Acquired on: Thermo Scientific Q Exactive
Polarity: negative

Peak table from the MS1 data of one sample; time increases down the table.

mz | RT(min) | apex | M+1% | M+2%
99.045 | 15.61 | 2.1e5 | - | -
82.041 | 15.61 | 2.0e5 | - | -
269.212 | 15.61 | 1.9e5 | - | -
224.166 | 15.61 | 1.8e5 | - | -
94.030 | 15.61 | 1.8e5 | - | -
113.061 | 15.61 | 1.7e5 | - | -
346.260 | 15.61 | 1.7e5 | - | -
164.072 | 15.61 | 1.7e5 | - | -
213.150 | 15.61 | 1.4e5 | - | -
165.078 | 15.61 | 1.4e5 | - | -
215.051 | 15.61 | 1.4e5 | - | -
118.051 | 15.61 | 1.4e5 | - | -
135.045 | 15.61 | 1.4e5 | - | -
297.243 | 15.61 | 1.3e5 | - | -
129.077 | 15.61 | 1.3e5 | - | -
150.056 | 15.61 | 1.3e5 | - | -
136.040 | 15.61 | 1.3e5 | - | -
124.040 | 15.61 | 1.3e5 | - | -
144.067 | 15.61 | 1.2e5 | - | -
108.046 | 15.61 | 1.2e5 | - | -
185.118 | 15.61 | 1.2e5 | - | -
221.155 | 15.61 | 1.1e5 | - | -
105.017 | 15.61 | 1.1e5 | - | -
271.228 | 15.61 | 1.1e5 | - | -
92.034 | 15.61 | 1.1e5 | - | -
243.124 | 15.61 | 1.1e5 | - | -
144.045 | 15.61 | 1.0e5 | - | -
118.041 | 15.61 | 9.9e4 | - | -
137.072 | 15.61 | 9.0e4 | - | -
138.067 | 15.61 | 8.8e4 | - | -
303.145 | 15.61 | 8.5e4 | - | -
151.051 | 15.61 | 8.5e4 | - | -
167.071 | 15.61 | 8.4e4 | - | -
165.067 | 15.61 | 8.0e4 | - | -
299.202 | 15.61 | 7.8e4 | - | -
122.061 | 15.61 | 7.8e4 | - | -
173.118 | 15.61 | 7.7e4 | - | -
199.134 | 15.61 | 7.7e4 | - | -
257.139 | 15.61 | 7.5e4 | - | -
235.181 | 15.61 | 7.2e4 | - | -
125.036 | 15.61 | 7.1e4 | - | -
196.073 | 15.61 | 7.0e4 | - | -
77.015 | 15.61 | 6.9e4 | - | -
172.098 | 15.61 | 6.5e4 | - | -
255.197 | 15.61 | 6.4e4 | - | -
110.036 | 15.61 | 6.3e4 | - | -
158.072 | 15.61 | 6.2e4 | - | -
132.057 | 15.61 | 5.9e4 | - | -
305.161 | 15.61 | 5.7e4 | - | -
153.067 | 15.61 | 5.7e4 | - | -
111.056 | 15.61 | 5.7e4 | - | -
128.045 | 15.61 | 5.0e4 | - | -
317.161 | 15.61 | 5.0e4 | - | -
139.076 | 15.61 | 4.9e4 | - | -
201.150 | 15.61 | 4.8e4 | - | -
227.165 | 15.61 | 4.6e4 | - | -
213.113 | 15.61 | 4.6e4 | - | -
167.082 | 15.61 | 4.6e4 | - | -
138.056 | 15.61 | 4.5e4 | - | -
315.145 | 15.61 | 4.4e4 | - | -
127.051 | 15.61 | 4.1e4 | - | -
331.176 | 15.61 | 4.1e4 | - | -
172.106 | 15.61 | 3.9e4 | - | -
116.973 | 15.61 | 3.9e4 | - | -
166.062 | 15.61 | 3.9e4 | - | -
359.171 | 15.61 | 3.9e4 | - | -
141.067 | 15.61 | 3.8e4 | - | -
115.051 | 15.61 | 3.8e4 | - | -
227.129 | 15.61 | 3.7e4 | - | -
76.012 | 15.61 | 3.6e4 | - | -
361.187 | 15.61 | 3.6e4 | - | -
140.072 | 15.61 | 3.6e4 | - | -
140.977 | 15.61 | 3.5e4 | - | -
121.072 | 15.61 | 3.5e4 | - | -
301.129 | 15.61 | 3.4e4 | - | -
168.067 | 15.61 | 3.4e4 | - | -
120.057 | 15.61 | 3.2e4 | - | -
170.082 | 15.61 | 3.2e4 | - | -
156.067 | 15.61 | 3.2e4 | - | -
152.047 | 15.61 | 3.1e4 | - | -
88.998 | 15.61 | 3.1e4 | - | -
244.119 | 15.61 | 3.0e4 | - | -
181.062 | 15.61 | 2.9e4 | - | -
100.040 | 15.61 | 2.9e4 | - | -
153.031 | 15.61 | 2.8e4 | - | -
280.910 | 15.63 | 3.8e4 | - | -
358.887 | 15.63 | 3.1e4 | - | -
224.166 | 15.65 | 9.9e4 | - | -
159.103 | 15.65 | 7.7e4 | - | -
145.098 | 15.65 | 5.3e4 | - | -
301.217 | 15.65 | 5.1e4 | - | -
278.921 | 15.71 | 6.0e4 | - | -
154.941 | 15.72 | 5.6e4 | - | -
190.936 | 15.72 | 4.0e4 | - | -
191.105 | 15.72 | 3.9e4 | - | -
380.869 | 15.72 | 3.0e4 | - | -
337.041 | 15.72 | 3.0e4 | - | -
156.999 | 15.74 | 2.0e5 | - | -
185.072 | 15.74 | 7.8e4 | - | -
97.041 | 15.74 | 7.8e4 | - | -
132.057 | 15.74 | 5.6e4 | - | -
95.010 | 15.74 | 3.8e4 | - | -
112.051 | 15.74 | 3.7e4 | - | -
165.041 | 15.74 | 3.4e4 | - | -
153.103 | 15.74 | 3.0e4 | - | -
97.000 | 15.75 | 1.2e5 | - | -
111.020 | 15.76 | 2.9e5 | - | -
104.021 | 15.76 | 3.0e4 | - | -
124.052 | 15.77 | 3.4e5 | 18 | -
269.212 | 15.77 | 2.1e5 | - | -
224.166 | 15.77 | 1.9e5 | - | -
213.150 | 15.77 | 1.7e5 | - | -
293.176 | 15.77 | 1.6e5 | - | -
99.047 | 15.77 | 1.4e5 | - | -
135.045 | 15.77 | 1.4e5 | - | -
297.243 | 15.77 | 1.4e5 | - | -
271.228 | 15.77 | 1.2e5 | - | -
145.087 | 15.77 | 1.1e5 | - | -
137.061 | 15.77 | 1.0e5 | - | -
164.072 | 15.77 | 1.0e5 | - | -
124.040 | 15.77 | 9.9e4 | - | -
144.045 | 15.77 | 9.8e4 | - | -
346.260 | 15.77 | 9.4e4 | - | -
159.103 | 15.77 | 9.2e4 | - | -
173.118 | 15.77 | 8.8e4 | - | -
215.051 | 15.77 | 7.8e4 | - | -
221.155 | 15.77 | 7.1e4 | - | -
144.067 | 15.77 | 6.9e4 | - | -
158.082 | 15.77 | 6.8e4 | - | -
172.098 | 15.77 | 6.6e4 | - | -
352.213 | 15.77 | 6.4e4 | - | -
257.139 | 15.77 | 6.2e4 | - | -
165.078 | 15.77 | 6.1e4 | - | -
155.063 | 15.77 | 6.1e4 | - | -
201.150 | 15.77 | 6.0e4 | - | -
187.134 | 15.77 | 5.0e4 | - | -
109.030 | 15.77 | 4.8e4 | - | -
227.129 | 15.77 | 4.8e4 | - | -
303.233 | 15.77 | 4.7e4 | - | -
167.083 | 15.77 | 4.4e4 | - | -
239.129 | 15.77 | 4.3e4 | - | -
166.062 | 15.77 | 4.0e4 | - | -
107.036 | 15.77 | 3.9e4 | - | -
150.067 | 15.77 | 3.8e4 | - | -
147.067 | 15.77 | 3.8e4 | - | -
172.106 | 15.77 | 3.3e4 | - | -
155.083 | 15.77 | 3.0e4 | - | -
148.063 | 15.77 | 3.0e4 | - | -
154.087 | 15.77 | 3.0e4 | - | -
197.093 | 15.77 | 2.8e4 | - | -
200.943 | 15.78 | 1.0e5 | - | -
173.957 | 15.79 | 4.9e4 | - | -
96.939 | 15.80 | 1.1e5 | - | -
140.963 | 15.80 | 9.8e4 | - | -
78.936 | 15.80 | 4.2e4 | - | -
165.041 | 15.82 | 3.0e4 | - | -
121.072 | 15.86 | 3.0e4 | - | -
97.000 | 15.87 | 1.0e5 | - | -
141.071 | 15.87 | 1.0e5 | - | -
155.064 | 15.87 | 6.8e4 | - | -
175.946 | 15.87 | 6.1e4 | - | -
95.010 | 15.87 | 4.8e4 | - | -
191.104 | 15.87 | 4.0e4 | - | -
78.981 | 15.87 | 3.3e4 | - | -
176.944 | 15.93 | 4.1e4 | - | -
194.819 | 15.93 | 2.8e4 | - | -
141.071 | 15.94 | 7.9e4 | - | -
97.001 | 15.94 | 7.2e4 | - | -
155.064 | 15.94 | 5.9e4 | - | -
198.983 | 15.96 | 3.7e4 | - | -
372.971 | 15.97 | 4.4e4 | - | -
352.213 | 15.98 | 3.7e4 | - | -
130.061 | 15.99 | 1.9e5 | - | -
94.030 | 15.99 | 1.4e5 | - | -
124.052 | 15.99 | 1.2e5 | - | -
346.260 | 15.99 | 1.1e5 | - | -
97.041 | 15.99 | 8.4e4 | - | -
185.072 | 15.99 | 8.1e4 | - | -
390.294 | 15.99 | 8.1e4 | - | -
125.036 | 15.99 | 7.4e4 | - | -
138.067 | 15.99 | 6.4e4 | - | -
165.078 | 15.99 | 6.3e4 | - | -
132.057 | 15.99 | 6.2e4 | - | -
111.057 | 15.99 | 5.0e4 | - | -
99.047 | 15.99 | 4.8e4 | - | -
165.067 | 15.99 | 4.6e4 | - | -
150.067 | 15.99 | 4.5e4 | - | -
152.083 | 15.99 | 4.4e4 | - | -
139.051 | 15.99 | 4.3e4 | - | -
148.063 | 15.99 | 4.2e4 | - | -
155.083 | 15.99 | 4.2e4 | - | -
141.067 | 15.99 | 3.9e4 | - | -
120.987 | 15.99 | 3.7e4 | - | -
279.233 | 15.99 | 3.6e4 | - | -
168.078 | 15.99 | 3.5e4 | - | -
153.067 | 15.99 | 3.4e4 | - | -
112.051 | 15.99 | 3.4e4 | - | -
107.036 | 15.99 | 3.1e4 | - | -
118.051 | 15.99 | 3.1e4 | - | -
137.072 | 15.99 | 3.0e4 | - | -
98.974 | 16.01 | 5.9e4 | - | -
97.000 | 16.02 | 9.0e4 | - | -
191.104 | 16.02 | 3.6e4 | - | -
121.072 | 16.02 | 3.2e4 | - | -
78.981 | 16.02 | 3.0e4 | - | -
236.988 | 16.04 | 3.2e4 | - | -
94.951 | 16.05 | 5.1e4 | - | -
95.011 | 16.06 | 2.8e4 | - | -
140.963 | 16.07 | 1.0e5 | - | -
154.940 | 16.07 | 7.8e4 | - | -
293.997 | 16.09 | 1.1e5 | - | -
141.071 | 16.10 | 1.0e5 | - | -
121.073 | 16.10 | 2.9e4 | - | -
155.063 | 16.11 | 8.5e4 | - | -
95.010 | 16.12 | 5.4e4 | - | -
92.034 | 16.13 | 6.3e4 | - | -
77.015 | 16.13 | 3.6e4 | - | -
122.035 | 16.13 | 2.9e4 | - | -
165.041 | 16.14 | 2.9e4 | - | -
173.957 | 16.15 | 8.8e4 | - | -
97.001 | 16.15 | 6.7e4 | - | -
96.939 | 16.16 | 8.3e4 | - | -
141.070 | 16.19 | 1.0e5 | - | -
97.000 | 16.19 | 8.2e4 | - | -
155.063 | 16.19 | 7.9e4 | - | -
95.010 | 16.20 | 5.5e4 | - | -
140.964 | 16.21 | 8.1e4 | - | -
154.941 | 16.21 | 6.4e4 | - | -
94.951 | 16.21 | 3.7e4 | - | -
135.045 | 16.29 | 1.0e5 | - | -
140.964 | 16.31 | 8.0e4 | - | -
140.963 | 16.36 | 1.1e5 | - | -
154.940 | 16.36 | 8.2e4 | - | -
140.963 | 16.43 | 1.1e5 | - | -
154.940 | 16.43 | 8.0e4 | - | -
96.939 | 16.43 | 7.7e4 | - | -
190.935 | 16.43 | 3.4e4 | - | -
165.041 | 16.44 | 3.2e4 | - | -
116.035 | 16.47 | 1.0e5 | - | -
92.035 | 16.47 | 7.0e4 | - | -
118.051 | 16.47 | 6.3e4 | - | -
130.051 | 16.47 | 5.8e4 | - | -
77.015 | 16.47 | 4.3e4 | - | -
141.071 | 16.49 | 9.2e4 | - | -
155.064 | 16.49 | 7.4e4 | - | -
97.001 | 16.49 | 6.9e4 | - | -
95.011 | 16.49 | 5.5e4 | - | -
140.964 | 16.50 | 1.0e5 | - | -
154.940 | 16.50 | 8.7e4 | - | -
194.819 | 16.51 | 2.8e4 | - | -
124.052 | 16.54 | 2.5e5 | - | -
269.212 | 16.54 | 1.8e5 | - | -
271.228 | 16.54 | 1.3e5 | - | -
135.051 | 16.54 | 1.1e5 | - | -
224.166 | 16.54 | 8.9e4 | - | -
164.072 | 16.54 | 7.5e4 | - | -
299.202 | 16.54 | 7.4e4 | - | -
158.082 | 16.54 | 5.7e4 | - | -
173.118 | 16.54 | 5.6e4 | - | -
131.091 | 16.54 | 4.7e4 | - | -
144.067 | 16.54 | 4.6e4 | - | -
201.150 | 16.54 | 4.0e4 | - | -
257.139 | 16.54 | 3.5e4 | - | -
241.108 | 16.54 | 3.0e4 | - | -
120.987 | 16.54 | 2.9e4 | - | -
130.061 | 16.58 | 2.7e5 | - | -
124.052 | 16.58 | 2.3e5 | - | -
94.030 | 16.58 | 2.0e5 | - | -
269.212 | 16.58 | 1.6e5 | - | -
99.047 | 16.58 | 1.3e5 | - | -
108.046 | 16.58 | 1.1e5 | - | -
297.243 | 16.58 | 1.0e5 | - | -
271.228 | 16.58 | 9.6e4 | - | -
137.072 | 16.58 | 8.8e4 | - | -
224.166 | 16.58 | 8.2e4 | - | -
118.030 | 16.58 | 7.8e4 | - | -
165.078 | 16.58 | 6.8e4 | - | -
151.051 | 16.58 | 6.5e4 | - | -
137.061 | 16.58 | 6.5e4 | - | -
132.057 | 16.58 | 6.3e4 | - | -
221.155 | 16.58 | 5.7e4 | - | -
255.197 | 16.58 | 5.4e4 | - | -
138.067 | 16.58 | 4.8e4 | - | -
111.057 | 16.58 | 4.6e4 | - | -
112.051 | 16.58 | 4.4e4 | - | -
191.113 | 16.58 | 4.3e4 | - | -
391.021 | 16.58 | 4.1e4 | - | -
147.068 | 16.58 | 3.8e4 | - | -
107.036 | 16.58 | 3.7e4 | - | -
235.182 | 16.58 | 3.4e4 | - | -
187.134 | 16.58 | 3.3e4 | - | -
152.083 | 16.58 | 3.3e4 | - | -
150.067 | 16.58 | 3.2e4 | - | -
215.051 | 16.58 | 2.9e4 | - | -
97.000 | 16.60 | 7.6e4 | - | -
141.070 | 16.61 | 1.0e5 | - | -
191.104 | 16.61 | 3.2e4 | - | -
194.993 | 16.61 | 2.9e4 | - | -
95.010 | 16.62 | 6.5e4 | - | -
155.063 | 16.63 | 9.3e4 | - | -
122.035 | 16.63 | 4.1e4 | - | -
271.228 | 16.67 | 7.1e4 | - | -
96.939 | 16.68 | 7.7e4 | - | -
140.963 | 16.69 | 1.0e5 | - | -
154.940 | 16.69 | 9.3e4 | - | -
94.951 | 16.69 | 6.2e4 | - | -
190.936 | 16.76 | 2.9e4 | - | -
97.000 | 16.78 | 7.2e4 | - | -
288.950 | 16.78 | 3.7e4 | - | -
165.041 | 16.78 | 3.5e4 | - | -
140.963 | 16.80 | 9.2e4 | - | -
154.939 | 16.80 | 7.6e4 | - | -
96.939 | 16.80 | 6.4e4 | - | -
191.105 | 16.83 | 3.1e4 | - | -
121.073 | 16.83 | 2.9e4 | - | -
155.064 | 16.86 | 8.4e4 | - | -
141.071 | 16.87 | 1.0e5 | - | -
95.010 | 16.87 | 6.3e4 | - | -
140.963 | 16.90 | 1.0e5 | - | -
96.939 | 16.90 | 6.8e4 | - | -
190.935 | 16.90 | 3.0e4 | - | -
120.987 | 16.91 | 3.9e4 | - | -
154.940 | 16.99 | 8.4e4 | - | -
127.948 | 17.02 | 4.0e4 | - | -
194.992 | 17.03 | 3.6e4 | - | -
94.951 | 17.05 | 6.9e4 | - | -
98.974 | 17.05 | 4.6e4 | - | -
196.905 | 17.06 | 7.3e4 | - | -
141.071 | 17.07 | 1.1e5 | - | -
196.903 | 17.08 | 9.5e4 | - | -
273.883 | 17.08 | 6.1e4 | - | -
272.883 | 17.10 | 2.9e5 | - | -
192.911 | 17.10 | 1.8e5 | - | -
152.986 | 17.11 | 3.1e4 | - | -
157.006 | 17.12 | 1.2e5 | - | -
188.905 | 17.14 | 3.4e4 | - | -
92.034 | 17.15 | 9.3e4 | - | -
155.064 | 17.15 | 8.9e4 | - | -
154.941 | 17.15 | 7.1e4 | - | -
118.051 | 17.15 | 5.9e4 | - | -
96.939 | 17.15 | 5.2e4 | - | -
121.073 | 17.15 | 3.1e4 | - | -
141.071 | 17.16 | 9.8e4 | - | -
140.964 | 17.16 | 8.6e4 | - | -
94.951 | 17.16 | 5.6e4 | - | -
76.970 | 17.17 | 2.3e5 | - | -
262.953 | 17.21 | 2.9e4 | - | -
194.819 | 17.24 | 3.3e4 | - | -
140.963 | 17.25 | 1.1e5 | - | -
154.940 | 17.25 | 8.5e4 | - | -
96.939 | 17.25 | 6.9e4 | - | -
124.052 | 17.26 | 1.7e5 | - | -
269.212 | 17.26 | 1.0e5 | - | -
271.228 | 17.26 | 6.7e4 | - | -
158.082 | 17.26 | 4.7e4 | - | -
172.098 | 17.26 | 3.1e4 | - | -
141.070 | 17.29 | 1.0e5 | - | -
97.000 | 17.29 | 6.6e4 | - | -
140.964 | 17.29 | 4.1e4 | - | -
95.010 | 17.30 | 7.2e4 | - | -
76.970 | 17.33 | 2.3e5 | - | -
94.951 | 17.33 | 7.2e4 | - | -
141.071 | 17.38 | 9.4e4 | - | -
155.064 | 17.38 | 7.7e4 | - | -
95.011 | 17.38 | 6.3e4 | - | -
97.001 | 17.38 | 5.7e4 | - | -
94.951 | 17.40 | 6.9e4 | - | -
96.939 | 17.40 | 6.4e4 | - | -
312.891 | 17.40 | 2.9e4 | - | -
95.010 | 17.44 | 5.5e4 | - | -
97.000 | 17.44 | 5.1e4 | - | -
141.071 | 17.47 | 8.0e4 | - | -
138.971 | 17.47 | 7.6e4 | - | -
155.064 | 17.47 | 6.6e4 | - | -
95.011 | 17.47 | 5.4e4 | - | -
97.001 | 17.47 | 4.7e4 | - | -
314.931 | 17.47 | 4.2e4 | - | -
111.020 | 17.49 | 2.4e5 | - | -
154.940 | 17.49 | 9.0e4 | - | -
115.004 | 17.49 | 2.9e4 | - | -
92.035 | 17.50 | 5.5e4 | - | -
234.914 | 17.51 | 1.2e5 | - | -
252.924 | 17.52 | 1.8e5 | - | -
330.902 | 17.52 | 3.5e4 | - | -
278.000 | 17.53 | 1.3e5 | - | -
141.071 | 17.53 | 1.0e5 | - | -
155.063 | 17.53 | 8.7e4 | - | -
97.000 | 17.53 | 6.6e4 | - | -
121.072 | 17.53 | 3.1e4 | - | -
240.871 | 17.53 | 3.1e4 | - | -
236.953 | 17.56 | 2.9e5 | - | -
313.931 | 17.56 | 2.6e5 | - | -
247.990 | 17.56 | 4.7e4 | - | -
173.957 | 17.59 | 1.6e5 | - | -
157.006 | 17.62 | 1.2e5 | - | -
155.064 | 17.62 | 1.0e5 | - | -
194.993 | 17.62 | 3.3e4 | - | -
95.976 | 17.64 | 1.2e5 | - | -
213.964 | 17.65 | 6.0e4 | - | -
140.964 | 17.67 | 8.8e4 | - | -
